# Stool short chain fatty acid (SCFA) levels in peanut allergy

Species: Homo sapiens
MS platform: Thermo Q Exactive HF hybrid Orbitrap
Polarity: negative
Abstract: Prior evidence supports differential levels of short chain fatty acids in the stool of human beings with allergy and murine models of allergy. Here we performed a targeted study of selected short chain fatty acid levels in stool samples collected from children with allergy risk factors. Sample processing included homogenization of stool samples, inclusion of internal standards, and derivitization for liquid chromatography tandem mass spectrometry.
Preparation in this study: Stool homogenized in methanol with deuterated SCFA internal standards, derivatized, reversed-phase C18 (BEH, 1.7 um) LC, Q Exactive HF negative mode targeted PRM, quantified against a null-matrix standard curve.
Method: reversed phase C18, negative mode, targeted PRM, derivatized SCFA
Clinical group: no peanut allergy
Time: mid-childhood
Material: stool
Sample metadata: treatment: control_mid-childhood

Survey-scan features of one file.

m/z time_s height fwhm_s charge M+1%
289.8904 271 5.9e3 3 - -
320.9039 271 1.4e4 51 - -
235.8633 271 1.2e4 1 - -
372.9040 271 1.1e4 7 - -
187.0138 271 9.1e3 40 - -
196.9757 271 9.0e3 39 - -
354.8356 271 6.7e3 2 - -
365.8896 271 6.0e3 2 - -
207.9842 271 1.1e4 5 - -
320.8865 271 7.4e3 6 - -
181.0158 271 7.1e3 3 - -
226.0696 271 7.0e3 9 - -
174.0014 271 6.3e3 69 - -
176.8167 271 6.3e3 7 - -
249.0304 271 5.2e3 1 - -
186.8922 271 4.8e3 3 - -
209.9292 271 4.8e3 4 - -
210.9496 271 4.5e3 1 - -
300.0678 271 1.1e4 32 - -
171.8312 271 8.0e3 16 - -
216.9092 271 6.2e3 5 - -
259.9098 271 6.0e3 7 - -
187.9339 271 5.6e3 5 - -
162.8383 271 5.2e3 6 - -
355.8556 271 4.4e3 1 - -
225.0075 272 1.8e4 3 - -
210.9621 272 7.5e3 12 - -
150.9460 272 6.6e3 13 - -
353.8565 272 1.0e4 7 - -
226.8975 272 5.5e3 2 - -
239.8871 272 7.5e3 4 - -
269.9261 272 6.1e3 11 - -
224.9128 272 5.2e3 2 - -
157.8715 273 9.2e3 10 - -
327.8596 273 6.4e3 2 - -
287.9130 273 6.6e3 24 - -
211.9141 273 6.6e3 2 - -
230.9136 273 4.6e3 2 - -
372.9036 273 9.9e3 5 - -
208.9733 273 6.3e3 1 - -
